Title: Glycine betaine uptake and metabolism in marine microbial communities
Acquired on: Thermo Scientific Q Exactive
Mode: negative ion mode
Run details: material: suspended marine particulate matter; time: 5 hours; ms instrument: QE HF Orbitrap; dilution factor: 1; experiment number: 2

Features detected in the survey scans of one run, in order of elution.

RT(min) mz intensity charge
19.16 191.0932 1.2e5 -
19.16 151.0502 1.2e5 -
19.16 141.0295 9.9e4 -
19.16 110.0234 9.9e4 -
19.16 129.0294 9.6e4 -
19.17 253.9022 1.2e5 -
19.17 80.0104 9.2e4 -
19.19 61.0166 1.1e6 -
19.19 61.0358 3.6e5 -
19.20 193.0722 2.2e5 -
19.20 139.0501 2.0e5 -
19.20 89.0132 1.9e5 -
19.20 158.0461 1.6e5 -
19.20 108.0555 1.6e5 -
19.20 164.0820 1.5e5 -
19.20 98.0347 1.4e5 -
19.20 183.0668 1.2e5 -
19.20 154.0611 1.2e5 -
19.20 104.0242 1.2e5 -
19.20 135.0664 1.1e5 -
19.22 63.9994 1.4e5 -
19.25 101.0344 1.3e5 -
19.27 206.9518 1.7e5 -
19.27 101.0232 1.4e5 -
19.27 338.8959 1.1e5 -
19.28 304.9204 1.1e5 -
19.30 227.7975 1.8e5 -
19.33 60.9831 1.2e6 -
19.33 105.9347 1.2e5 -
19.38 63.9994 1.5e5 -
19.38 80.0105 1.4e5 -
19.38 171.1382 1.4e5 -
19.38 80.9155 1.2e5 -
19.41 96.0555 1.3e5 -
19.41 339.9043 1.2e5 -
19.41 123.9009 1.2e5 -
19.42 100.0028 9.6e4 -
19.47 60.8694 6.7e5 -
19.47 266.4105 1.0e5 -
19.49 60.9830 1.1e6 -
19.51 134.0712 1.2e5 -
19.52 61.0049 1.8e5 -
19.52 129.0910 1.4e5 -
19.54 214.9332 1.1e5 -
19.54 165.0771 9.3e4 -
19.55 201.0775 1.2e5 -
19.55 286.8886 1.1e5 -
19.55 129.0294 9.4e4 -
19.58 133.9839 9.1e4 -
19.60 248.9220 1.2e5 -
19.62 272.9241 1.9e5 -
19.63 61.0035 3.9e5 -
19.63 116.9273 3.3e5 -
19.65 222.9144 1.9e5 -
19.65 117.0180 1.5e5 -
19.65 232.9239 1.0e5 -
19.68 205.1591 1.9e5 -
19.69 60.8694 7.0e5 -
19.69 101.0232 1.6e5 -
19.69 190.9742 9.8e4 -
19.74 107.0238 5.9e5 -
19.74 138.0661 3.5e5 -
19.74 113.0344 2.3e5 -
19.74 104.0242 1.7e5 -
19.74 138.0298 1.4e5 -
19.74 100.0028 1.4e5 -
19.74 160.0619 1.3e5 -
19.76 256.9108 1.8e5 -
19.77 76.0027 4.2e5 -
19.77 61.0271 3.5e5 -
19.80 131.0352 1.1e6 -
19.80 118.0399 7.5e5 -
19.80 187.0618 3.6e5 -
19.80 202.0728 3.1e5 -
19.80 173.0459 2.9e5 -
19.80 123.0188 2.3e5 -
19.80 135.0553 1.9e5 -
19.80 228.0887 1.8e5 -
19.80 191.0932 1.7e5 -
19.80 213.0886 1.4e5 -
19.80 151.0503 1.3e5 -
19.80 134.9808 1.3e5 -
19.80 137.0458 1.2e5 -
19.80 151.0616 1.1e5 -
19.80 157.0113 1.0e5 -
19.82 60.9473 4.3e5 -
19.82 133.0396 2.8e5 -
19.82 61.0367 2.0e5 -
19.82 256.9464 1.1e5 -
19.82 108.0554 9.5e4 -
19.84 96.9685 1.8e5 -
19.84 84.0078 1.4e5 -
19.84 117.0185 1.3e5 -
19.85 140.0454 2.2e5 -
19.85 94.0285 2.1e5 -
19.85 94.0034 2.0e5 -
19.85 147.0301 1.7e5 -
19.85 193.0723 1.3e5 -
19.85 225.0888 1.3e5 -
19.87 196.0621 9.7e4 -
19.88 248.9221 1.2e5 -
19.88 174.9735 9.0e4 -
19.90 61.0020 4.7e5 -
19.90 203.9280 1.8e5 -
19.90 88.0027 1.5e5 -
19.90 123.9009 1.3e5 -
19.90 88.0391 9.3e4 -
19.91 61.0008 9.9e5 -
19.91 60.9567 2.9e5 -
19.91 246.9297 2.0e5 -
19.91 253.9025 1.6e5 -
19.91 114.9350 1.6e5 -
19.91 80.0105 1.5e5 -
19.91 171.1381 1.5e5 -
19.93 61.0164 9.8e5 -
19.93 76.9867 4.8e5 -
19.93 111.0187 3.6e5 -
19.93 112.9980 1.9e5 -
19.93 104.0242 1.5e5 -
19.95 244.9034 1.4e5 -
19.96 205.0726 2.3e5 -
19.96 134.0712 1.7e5 -
19.96 156.0557 1.7e5 -
19.96 200.0572 1.5e5 -
19.96 230.1044 1.4e5 -
19.96 193.0723 1.3e5 -
19.96 176.0569 1.1e5 -
19.98 60.9570 2.3e5 -
19.98 135.9441 1.1e5 -
20.01 179.0565 1.8e5 -
20.01 272.9241 1.4e5 -
20.01 217.0724 1.0e5 -
20.02 96.0555 1.9e5 -
20.04 122.0348 9.8e5 -
20.04 171.0667 8.1e5 -
20.04 121.0507 7.5e5 -
20.04 162.0663 5.0e5 -
20.04 202.0728 4.1e5 -
20.04 174.0664 2.3e5 -
20.04 203.0932 1.7e5 -
20.04 241.0840 1.6e5 -
20.04 188.0571 1.4e5 -
20.04 135.0665 1.3e5 -
20.04 110.0429 1.3e5 -
20.06 90.0085 5.4e5 -
20.06 142.0399 9.5e4 -
20.07 135.0301 1.3e5 -
20.07 165.0185 1.3e5 -
20.07 117.0190 1.2e5 -
20.07 214.9331 1.2e5 -
20.10 61.0268 2.4e5 -
20.10 206.9518 1.8e5 -
20.10 339.9043 1.6e5 -
20.10 138.0185 1.4e5 -
20.10 166.0533 9.3e4 -
20.12 61.0009 1.1e6 -
20.12 72.9919 1.9e5 -
20.12 160.0619 1.5e5 -
20.12 117.0446 1.0e5 -
20.13 73.0156 1.4e5 -
20.13 171.1381 1.3e5 -
20.17 61.0064 1.4e5 -
20.17 265.9100 1.2e5 -
20.20 60.8694 7.2e5 -
20.20 61.0358 3.0e5 -
20.20 200.0572 1.8e5 -
20.21 144.0557 3.7e5 -
20.21 199.0619 1.2e5 -
20.23 107.0432 4.5e5 -
20.23 239.1051 1.0e5 -
20.24 128.0342 1.2e5 -
20.24 338.8954 9.8e4 -
20.28 60.8694 6.0e5 -
20.28 160.0506 3.1e5 -
20.28 96.0555 1.8e5 -
20.28 156.0404 1.1e5 -
20.28 126.0298 1.1e5 -
20.29 61.0166 8.3e5 -
20.29 175.0617 6.5e5 -
20.29 125.0345 5.3e5 -
20.29 96.0078 3.5e5 -
20.29 140.0455 3.3e5 -
20.29 216.0885 2.6e5 -
20.29 123.0188 2.5e5 -
20.29 139.0502 2.5e5 -
20.29 138.0298 2.4e5 -
20.29 228.0887 2.2e5 -
20.29 129.0294 1.3e5 -
20.29 100.0028 1.3e5 -
20.29 162.0776 1.3e5 -
20.29 241.0841 1.3e5 -
20.29 177.0410 1.1e5 -
20.29 206.0678 1.0e5 -
20.29 256.9463 9.2e4 -
20.32 157.0510 7.1e5 -
20.32 189.0774 4.8e5 -
20.32 202.0729 3.5e5 -
20.32 61.0269 2.9e5 -
20.32 201.0776 2.5e5 -
20.32 133.0396 2.5e5 -
20.32 188.0570 2.2e5 -
20.32 156.0557 1.9e5 -
20.32 225.0889 1.8e5 -
20.32 232.0837 1.7e5 -
20.32 203.0932 1.6e5 -
20.32 151.0502 1.3e5 -
20.32 119.0603 1.3e5 -
20.32 236.9146 1.3e5 -
20.34 131.0352 9.0e5 -
20.34 121.0507 8.0e5 -
20.34 171.0667 6.4e5 -
20.34 133.0508 5.8e5 -
20.34 187.0618 3.5e5 -
20.34 119.0239 3.3e5 -
20.34 164.0456 2.5e5 -
20.34 89.0132 2.3e5 -
20.34 210.0780 1.9e5 -
20.34 73.0156 1.9e5 -
20.34 185.0824 1.7e5 -
20.34 98.0347 1.7e5 -
20.34 204.0885 1.5e5 -
20.34 165.0772 1.4e5 -
20.34 174.0775 1.2e5 -
20.35 120.0555 8.3e5 -
20.35 130.0399 7.2e5 -
20.35 118.0398 6.7e5 -
20.35 147.0666 3.9e5 -
20.35 227.7960 2.3e5 -
20.35 100.0392 2.1e5 -
20.37 66.0085 1.1e6 -
20.37 107.0239 8.3e5 -
20.37 95.0238 7.6e5 -
20.37 108.0191 5.8e5 -
20.37 65.9972 5.7e5 -
20.37 93.0081 4.6e5 -
20.37 97.0395 4.6e5 -
20.37 161.0459 4.0e5 -
20.37 69.0081 3.9e5 -
20.37 76.9867 3.6e5 -
20.37 84.0190 2.9e5 -
20.37 94.0034 2.8e5 -
20.37 127.0501 2.3e5 -
20.37 110.0429 2.2e5 -
20.37 200.0935 2.1e5 -
20.37 193.0724 2.0e5 -
20.37 104.0242 2.0e5 -
20.37 158.0462 1.9e5 -
20.37 151.0615 1.8e5 -
20.37 79.0289 1.5e5 -
20.37 161.0824 1.5e5 -
20.37 191.0932 1.4e5 -
20.37 72.9918 1.3e5 -
20.37 115.0138 1.2e5 -
20.40 178.0613 2.1e5 -
20.40 174.0664 1.8e5 -
20.40 164.0820 1.5e5 -
20.40 134.9808 1.3e5 -
20.40 158.0349 1.2e5 -
20.40 226.0730 8.9e4 -
20.42 114.9350 1.6e5 -
20.45 60.9828 1.2e6 -
20.45 128.0342 8.9e4 -
20.47 265.9100 2.1e5 -
20.50 135.9440 1.3e5 -
20.51 272.9241 1.5e5 -
20.53 61.0082 1.7e5 -
20.53 110.0235 1.6e5 -
20.53 89.0232 1.4e5 -
20.53 171.1381 1.4e5 -
20.53 129.0910 1.1e5 -
20.54 148.9608 3.6e5 -
20.54 193.0723 1.6e5 -
20.54 101.0232 1.5e5 -
20.54 129.0294 1.4e5 -
20.54 112.0392 1.4e5 -
20.54 100.0028 1.3e5 -
20.54 160.0620 1.1e5 -
20.56 61.0174 6.4e5 -
20.56 76.9867 3.5e5 -
20.56 191.0932 1.5e5 -
20.56 137.0457 1.2e5 -
20.56 126.0296 1.0e5 -
20.56 204.0886 8.9e4 -
20.57 61.0267 2.8e5 -
20.57 174.0776 1.1e5 -
20.57 122.9662 1.0e5 -
20.59 108.0191 5.6e5 -
20.59 132.9832 3.8e5 -
20.59 205.0725 1.8e5 -
20.59 138.0297 1.8e5 -
20.59 96.9685 1.6e5 -
20.59 161.0823 1.6e5 -
20.59 72.9918 1.5e5 -
20.59 165.0772 1.4e5 -
20.59 346.8775 1.2e5 -
20.59 203.9282 1.2e5 -
20.59 203.0931 1.1e5 -
20.59 133.9839 9.9e4 -
20.61 135.0301 1.8e5 -
20.62 117.0186 1.6e5 -
20.62 158.0463 9.7e4 -
20.64 253.9023 1.7e5 -
20.64 141.0003 1.4e5 -
20.65 198.9553 1.2e5 -
20.67 190.9742 1.6e5 -
20.69 227.7934 2.0e5 -
20.70 214.9331 1.8e5 -
20.72 115.0388 1.6e5 -
20.73 60.9830 1.1e6 -
20.75 222.9144 1.2e5 -
20.75 138.0185 1.1e5 -
20.75 96.9686 1.1e5 -
20.78 114.9348 1.2e5 -
20.83 135.9440 1.3e5 -
20.84 60.9784 1.7e5 -
20.86 205.0726 1.4e5 -
20.86 105.9346 1.4e5 -
20.87 163.0615 1.2e6 -
20.87 76.0027 2.2e5 -
20.87 134.0712 1.8e5 -
20.89 130.0399 9.2e5 -
20.89 90.0085 8.5e5 -
20.89 157.0510 8.4e5 -
20.89 150.0662 8.2e5 -
20.89 159.0666 8.0e5 -
20.89 133.0508 7.5e5 -
20.89 108.0191 7.1e5 -
20.89 110.0347 6.7e5 -
20.89 65.9971 6.4e5 -
20.89 162.0663 6.4e5 -
20.89 189.0774 5.8e5 -
20.89 147.0665 5.7e5 -
20.89 186.0777 5.7e5 -
20.89 161.0459 5.6e5 -
20.89 97.0395 5.6e5 -
20.89 93.0081 5.6e5 -
20.89 121.0395 5.5e5 -
20.89 187.0617 5.2e5 -
20.89 149.0458 5.0e5 -
20.89 144.0556 5.0e5 -
20.89 177.0773 4.7e5 -
20.89 116.0242 4.6e5 -
20.89 152.0454 4.6e5 -
20.89 160.0506 4.6e5 -
20.89 173.0459 4.5e5 -
20.89 202.0727 4.5e5 -
20.89 172.0619 4.3e5 -
20.89 137.0345 4.1e5 -
20.89 164.0456 4.1e5 -
20.89 133.0395 4.1e5 -
20.89 76.9867 3.7e5 -
20.89 135.0553 3.7e5 -
20.89 67.0289 3.6e5 -
20.89 84.0190 3.6e5 -
20.89 111.0187 3.5e5 -
20.89 174.0664 3.5e5 -
20.89 201.0774 3.3e5 -
20.89 150.0298 3.3e5 -
20.89 179.0565 3.0e5 -
20.89 188.0570 3.0e5 -
20.89 193.0723 2.9e5 -
20.89 89.0132 2.8e5 -
20.89 190.0727 2.8e5 -
20.89 198.0778 2.7e5 -
20.89 140.0454 2.6e5 -
20.89 138.0297 2.6e5 -
20.89 210.0779 2.5e5 -
20.89 120.0191 2.5e5 -
20.89 117.0190 2.3e5 -
20.89 96.0555 2.2e5 -
20.89 104.0242 2.1e5 -
20.89 98.0347 2.0e5 -
20.89 183.0667 2.0e5 -
20.89 151.0615 1.9e5 -
20.89 185.0823 1.8e5 -
20.89 227.7968 1.8e5 -
20.89 162.0775 1.8e5 -
20.89 126.0297 1.5e5 -
20.89 191.0930 1.4e5 -
20.89 135.0664 1.4e5 -
20.89 237.0890 1.2e5 -
20.89 112.0391 1.2e5 -
20.91 61.0165 9.4e5 -
20.92 89.0231 1.2e5 -
20.94 61.0009 9.7e5 -
20.94 286.8886 1.5e5 -
20.94 134.9807 1.3e5 -
20.94 171.1381 1.1e5 -
20.95 75.9933 3.3e5 -
20.95 72.9918 1.2e5 -
20.97 60.9833 1.1e6 -
20.97 272.9240 1.5e5 -
20.98 225.0890 1.1e5 -
21.00 94.9918 2.3e5 -
21.02 119.0603 1.2e5 -
21.03 63.9994 1.5e5 -
21.05 245.9134 1.2e5 -
21.06 60.9566 3.1e5 -
21.06 227.7964 1.8e5 -
21.06 339.9042 1.1e5 -
